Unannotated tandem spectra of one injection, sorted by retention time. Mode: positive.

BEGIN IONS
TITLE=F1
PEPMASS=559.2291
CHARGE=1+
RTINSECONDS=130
90.910 6
145.006 7
161.085 7
186.007 13
204.018 19
271.097 16
272.080 13
299.091 43
300.077 12
303.317 9
317.102 100
348.026 7
433.681 9
456.368 7
476.329 8
509.662 7
546.806 7
END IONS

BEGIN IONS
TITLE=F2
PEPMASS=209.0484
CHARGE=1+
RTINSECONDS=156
100.049 8
135.023 14
173.039 10
185.928 24
186.937 10
203.939 100
END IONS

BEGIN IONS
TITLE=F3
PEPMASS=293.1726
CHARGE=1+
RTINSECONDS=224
57.071 14
74.097 100
220.083 34
224.743 3
END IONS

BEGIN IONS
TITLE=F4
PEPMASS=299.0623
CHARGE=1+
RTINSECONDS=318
68.050 7
70.066 5
73.066 4
91.058 5
168.039 4
177.034 4
236.201 11
249.754 4
253.228 5
255.095 5
264.195 18
266.998 5
281.050 5
283.031 20
285.030 6
299.061 100
END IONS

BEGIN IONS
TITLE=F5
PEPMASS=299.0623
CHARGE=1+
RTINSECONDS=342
91.058 5
173.894 5
220.200 7
220.225 15
267.001 7
283.031 17
285.029 8
299.062 100
END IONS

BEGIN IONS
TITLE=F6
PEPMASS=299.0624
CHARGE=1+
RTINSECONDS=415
73.047 6
148.022 6
220.213 22
283.029 19
299.062 100
END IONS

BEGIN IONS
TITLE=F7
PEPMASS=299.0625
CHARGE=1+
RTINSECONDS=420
178.982 6
220.217 21
283.031 20
285.029 15
299.062 100
END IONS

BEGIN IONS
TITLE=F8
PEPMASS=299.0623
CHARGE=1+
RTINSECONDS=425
91.010 6
220.203 14
220.227 10
283.030 18
285.030 7
299.062 100
END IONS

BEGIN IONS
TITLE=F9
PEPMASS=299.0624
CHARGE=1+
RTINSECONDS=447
220.224 22
267.000 6
283.031 18
285.031 9
299.062 100
END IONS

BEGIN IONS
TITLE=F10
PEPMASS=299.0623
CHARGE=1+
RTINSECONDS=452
57.998 5
66.985 5
73.048 7
220.215 22
283.031 16
285.029 8
299.061 100
END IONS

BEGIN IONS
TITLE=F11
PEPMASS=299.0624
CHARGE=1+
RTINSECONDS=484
220.206 16
266.998 7
281.051 8
283.029 17
285.027 10
299.062 100
END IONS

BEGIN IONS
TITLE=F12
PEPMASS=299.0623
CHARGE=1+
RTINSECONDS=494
67.071 9
220.228 19
283.030 15
299.062 100
END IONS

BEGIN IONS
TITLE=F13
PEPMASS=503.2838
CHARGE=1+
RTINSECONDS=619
80.054 5
112.919 5
184.234 5
217.950 12
217.975 32
303.324 7
347.892 6
503.284 100
END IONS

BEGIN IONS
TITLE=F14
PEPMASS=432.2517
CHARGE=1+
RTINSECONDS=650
54.985 4
57.071 6
71.050 5
83.050 15
101.061 5
116.114 4
175.016 45
178.104 3
218.794 18
227.048 5
231.079 10
275.069 11
303.319 5
331.131 100
354.083 3
387.193 24
END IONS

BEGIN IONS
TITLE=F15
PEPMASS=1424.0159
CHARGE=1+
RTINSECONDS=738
109.101 2
217.939 2
218.125 8
218.151 4
243.084 2
313.275 3
467.262 12
497.309 20
603.176 2
723.503 100
723.650 4
END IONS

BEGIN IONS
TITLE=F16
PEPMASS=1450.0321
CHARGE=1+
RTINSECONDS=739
101.024 2
127.039 2
243.085 3
311.258 3
313.274 2
467.262 10
495.293 29
497.309 19
723.502 84
749.518 100
END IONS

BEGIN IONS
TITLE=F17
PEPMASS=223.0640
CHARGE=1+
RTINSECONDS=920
91.058 25
207.033 17
218.172 100
223.063 39
END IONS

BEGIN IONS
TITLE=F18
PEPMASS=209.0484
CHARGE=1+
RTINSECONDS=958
140.501 54
190.230 56
209.048 100
END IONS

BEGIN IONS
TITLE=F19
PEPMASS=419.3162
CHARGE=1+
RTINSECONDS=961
57.071 48
60.952 5
71.086 100
85.102 43
149.024 84
203.855 5
224.740 7
224.761 6
404.807 5
END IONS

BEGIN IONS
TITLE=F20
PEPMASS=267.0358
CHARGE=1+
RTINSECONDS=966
73.047 64
91.058 100
229.003 11
252.982 16
267.032 23
END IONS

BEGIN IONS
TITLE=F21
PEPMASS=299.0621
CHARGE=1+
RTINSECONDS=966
91.058 29
101.134 12
147.965 14
185.185 13
220.211 47
220.235 25
265.871 13
268.996 27
283.029 17
285.029 73
299.062 100
END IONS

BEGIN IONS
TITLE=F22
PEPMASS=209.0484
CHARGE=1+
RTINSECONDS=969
79.031 24
125.083 100
129.855 22
144.985 21
209.049 84
END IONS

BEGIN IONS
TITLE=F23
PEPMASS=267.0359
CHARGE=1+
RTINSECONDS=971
73.047 60
91.058 100
224.749 21
229.001 37
247.014 12
252.984 22
END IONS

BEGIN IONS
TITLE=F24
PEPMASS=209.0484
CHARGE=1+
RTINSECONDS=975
50.072 18
125.082 100
167.093 19
209.049 32
END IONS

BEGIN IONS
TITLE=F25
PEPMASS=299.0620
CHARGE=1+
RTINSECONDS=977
73.047 18
75.034 15
91.058 26
170.054 15
220.890 59
268.998 19
285.029 100
299.062 67
END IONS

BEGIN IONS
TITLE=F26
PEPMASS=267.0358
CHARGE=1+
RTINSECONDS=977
73.048 59
91.058 100
159.922 10
207.934 11
229.001 24
247.995 11
252.984 14
265.019 18
267.034 20
END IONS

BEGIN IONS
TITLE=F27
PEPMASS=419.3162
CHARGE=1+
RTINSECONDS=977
57.071 55
71.086 100
85.102 47
130.052 6
149.024 81
206.031 5
206.056 5
303.341 6
END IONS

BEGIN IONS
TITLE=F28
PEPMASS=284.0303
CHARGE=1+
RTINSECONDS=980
73.047 18
91.058 25
224.759 32
269.979 100
270.004 37
END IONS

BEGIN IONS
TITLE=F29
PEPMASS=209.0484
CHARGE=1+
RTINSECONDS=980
91.058 18
104.908 16
107.980 16
125.082 100
146.183 14
209.048 37
END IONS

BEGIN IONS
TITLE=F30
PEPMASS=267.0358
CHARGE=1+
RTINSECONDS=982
70.906 11
73.048 65
84.091 11
91.058 100
91.115 9
211.028 10
224.748 13
224.768 15
229.002 31
252.983 30
267.032 23
END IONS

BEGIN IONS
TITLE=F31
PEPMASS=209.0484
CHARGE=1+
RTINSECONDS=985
125.082 100
135.914 22
142.897 17
209.048 46
END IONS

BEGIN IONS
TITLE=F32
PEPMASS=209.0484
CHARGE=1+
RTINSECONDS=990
125.083 100
125.126 21
136.173 18
146.875 22
209.048 47
END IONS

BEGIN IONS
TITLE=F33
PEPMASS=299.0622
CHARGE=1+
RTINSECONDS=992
56.946 14
91.058 27
110.023 16
146.913 15
268.996 42
282.000 17
285.029 100
299.062 78
END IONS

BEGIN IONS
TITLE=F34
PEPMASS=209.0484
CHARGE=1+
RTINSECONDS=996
125.083 100
136.963 11
167.092 15
180.120 13
209.048 20
END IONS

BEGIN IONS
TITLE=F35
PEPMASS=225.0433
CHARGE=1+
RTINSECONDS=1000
52.192 6
57.933 6
77.250 6
91.262 7
145.339 7
214.482 6
220.517 25
225.043 100
END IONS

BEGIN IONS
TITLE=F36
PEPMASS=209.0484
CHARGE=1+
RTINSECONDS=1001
59.978 18
85.928 19
125.083 100
209.048 60
END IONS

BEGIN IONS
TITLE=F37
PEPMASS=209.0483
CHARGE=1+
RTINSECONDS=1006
55.060 25
125.083 100
167.096 23
209.048 48
END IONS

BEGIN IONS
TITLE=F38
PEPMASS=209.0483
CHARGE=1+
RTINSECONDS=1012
110.947 29
125.082 92
131.062 28
182.052 25
209.048 100
END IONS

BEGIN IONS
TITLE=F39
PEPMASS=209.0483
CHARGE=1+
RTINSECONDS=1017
125.082 100
209.048 81
END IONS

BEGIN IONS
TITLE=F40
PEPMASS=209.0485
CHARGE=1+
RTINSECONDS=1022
63.984 35
101.892 34
125.083 97
209.048 100
END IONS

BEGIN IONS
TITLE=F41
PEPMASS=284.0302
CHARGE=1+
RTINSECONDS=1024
91.058 34
221.889 16
267.999 25
269.978 100
270.003 34
END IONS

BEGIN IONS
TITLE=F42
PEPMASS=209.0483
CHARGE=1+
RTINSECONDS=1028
125.082 100
164.988 11
167.093 20
209.048 40
END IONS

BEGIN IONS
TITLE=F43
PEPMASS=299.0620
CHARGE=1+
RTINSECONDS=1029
73.047 19
86.957 14
91.058 26
104.116 13
206.992 13
220.884 52
268.997 31
285.028 100
299.062 63
END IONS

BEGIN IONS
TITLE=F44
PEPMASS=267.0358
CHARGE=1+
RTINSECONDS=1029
73.048 51
91.058 100
96.030 7
163.010 8
199.773 9
224.167 8
224.752 17
229.002 19
252.983 23
257.324 8
265.020 11
267.033 14
END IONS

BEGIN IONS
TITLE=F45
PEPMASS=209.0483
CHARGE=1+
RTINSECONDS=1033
91.058 35
123.068 26
125.082 93
207.034 37
209.048 100
END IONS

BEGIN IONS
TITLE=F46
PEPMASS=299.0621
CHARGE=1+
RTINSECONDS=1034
91.058 30
120.890 12
156.983 13
220.217 37
268.998 25
285.029 100
299.061 40
END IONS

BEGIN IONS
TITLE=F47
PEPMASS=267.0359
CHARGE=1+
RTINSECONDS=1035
73.048 54
84.987 5
91.058 100
227.023 9
229.001 30
252.983 21
265.021 11
267.036 15
END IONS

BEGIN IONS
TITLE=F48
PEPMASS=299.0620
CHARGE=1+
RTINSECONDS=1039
91.058 26
114.950 12
220.223 46
268.996 34
275.769 13
285.028 100
299.064 50
END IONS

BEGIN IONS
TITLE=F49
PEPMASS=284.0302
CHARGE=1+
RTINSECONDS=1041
73.048 21
91.058 34
92.058 16
93.055 12
269.978 100
270.000 52
END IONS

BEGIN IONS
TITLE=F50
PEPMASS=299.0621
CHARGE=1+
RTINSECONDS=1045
73.047 18
91.058 28
129.044 9
220.236 32
268.998 36
285.029 100
299.062 48
END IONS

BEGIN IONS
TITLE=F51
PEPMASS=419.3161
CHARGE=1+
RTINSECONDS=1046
57.071 56
66.989 4
69.948 4
71.086 100
85.102 46
127.889 6
149.024 78
245.915 4
303.330 5
END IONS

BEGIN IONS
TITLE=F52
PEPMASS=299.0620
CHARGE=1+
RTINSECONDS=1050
73.047 22
91.058 23
112.018 10
127.962 11
160.971 12
197.832 11
219.158 30
219.182 22
268.998 31
280.323 12
285.028 100
299.062 25
END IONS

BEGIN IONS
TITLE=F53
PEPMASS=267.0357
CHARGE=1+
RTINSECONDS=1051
73.047 75
74.056 8
81.910 7
91.058 100
211.028 11
224.750 14
224.774 8
227.022 13
229.002 35
252.983 27
265.021 16
267.032 12
END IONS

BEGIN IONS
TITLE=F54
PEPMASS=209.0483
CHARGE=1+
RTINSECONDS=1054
125.083 100
209.048 53
END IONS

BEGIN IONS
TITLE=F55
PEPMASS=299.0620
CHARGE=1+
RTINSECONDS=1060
73.048 14
91.058 22
220.234 47
227.043 16
240.058 12
268.997 43
285.029 100
299.063 40
END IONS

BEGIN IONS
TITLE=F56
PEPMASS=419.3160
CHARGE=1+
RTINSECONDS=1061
57.071 51
71.086 100
85.102 42
115.929 5
149.024 72
303.333 8
END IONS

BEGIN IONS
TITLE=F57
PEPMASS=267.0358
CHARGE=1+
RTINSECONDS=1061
73.048 47
91.058 100
163.824 5
220.874 16
220.895 7
227.021 10
229.002 29
247.013 12
252.984 17
265.018 10
267.034 8
END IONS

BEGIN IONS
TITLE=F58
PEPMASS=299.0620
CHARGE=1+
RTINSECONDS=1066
91.058 33
210.793 13
221.936 43
227.039 16
268.997 30
270.702 12
285.029 100
295.865 13
299.061 46
END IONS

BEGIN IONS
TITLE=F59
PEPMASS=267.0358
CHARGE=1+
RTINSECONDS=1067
73.048 63
91.058 100
128.056 8
220.894 17
225.045 7
229.001 34
245.071 7
252.983 21
265.019 15
267.032 8
END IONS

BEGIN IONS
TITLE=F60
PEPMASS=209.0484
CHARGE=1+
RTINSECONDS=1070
91.058 17
125.083 100
167.093 16
209.048 64
END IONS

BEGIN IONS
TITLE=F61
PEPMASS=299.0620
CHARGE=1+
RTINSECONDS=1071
73.047 16
88.062 15
90.969 11
91.058 18
210.837 12
220.220 36
267.019 14
268.996 48
285.028 100
299.063 48
END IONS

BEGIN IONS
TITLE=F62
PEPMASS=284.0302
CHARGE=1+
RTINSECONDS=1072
73.047 19
91.058 22
91.884 9
93.055 14
98.960 10
119.834 10
135.115 10
160.209 9
269.979 100
270.004 26
END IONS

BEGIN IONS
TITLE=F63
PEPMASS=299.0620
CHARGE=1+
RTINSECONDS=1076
62.891 10
73.048 15
91.058 18
220.238 23
268.998 29
285.029 100
299.061 40
END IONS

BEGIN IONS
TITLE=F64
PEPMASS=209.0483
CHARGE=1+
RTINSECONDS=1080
83.060 14
119.045 12
125.082 100
209.048 64
END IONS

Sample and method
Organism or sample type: Synechococcus elongatus
Acquired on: Q Exactive HF
Preparation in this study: Cell pellets from exponentially growing cultures extracted with 20% or 80% MeOH; CutA protein flow-injected with extract; Q Exactive HF.
Study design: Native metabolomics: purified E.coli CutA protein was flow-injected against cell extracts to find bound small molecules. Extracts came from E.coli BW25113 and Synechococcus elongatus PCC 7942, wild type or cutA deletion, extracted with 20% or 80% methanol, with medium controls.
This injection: extract: 80% methanol; genotype: cutA knockout; treatment: CutA protein flow injection
Study: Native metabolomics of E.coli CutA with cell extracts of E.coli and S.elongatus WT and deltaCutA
